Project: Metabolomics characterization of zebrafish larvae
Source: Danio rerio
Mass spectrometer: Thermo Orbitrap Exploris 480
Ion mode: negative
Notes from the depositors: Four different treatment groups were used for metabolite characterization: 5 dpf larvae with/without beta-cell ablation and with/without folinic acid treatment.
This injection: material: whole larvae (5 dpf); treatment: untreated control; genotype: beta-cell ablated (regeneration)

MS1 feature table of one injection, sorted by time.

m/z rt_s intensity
738.373 551 5.6e4
156.983 552 6.3e5
842.830 552 5.7e5
506.888 552 4.2e5
686.811 552 3.1e5
532.925 552 2.8e5
784.788 552 2.7e5
727.838 552 2.6e5
517.868 552 2.6e5
394.895 552 2.5e5
630.902 552 1.8e5
588.834 552 1.8e5
492.873 552 1.4e5
882.765 552 1.3e5
748.850 552 1.3e5
312.933 552 1.2e5
619.844 552 9.4e4
293.919 552 8.2e4
88.237 552 5.8e4
814.798 553 1.5e5
616.885 553 1.2e5
770.773 553 9.7e4
870.745 553 8.2e4
240.944 553 7.0e4
141.979 553 6.3e4
438.886 553 6.1e4
624.810 553 5.9e4
142.982 553 5.7e4
490.857 554 5.8e4
310.934 555 5.6e5
156.984 555 4.9e5
518.909 555 1.1e5
338.969 555 8.2e4
494.871 555 7.6e4
494.950 555 7.3e4
119.035 555 5.2e5
112.999 557 6.6e4
85.004 558 5.0e5
96.970 559 5.3e5
420.932 563 1.7e5
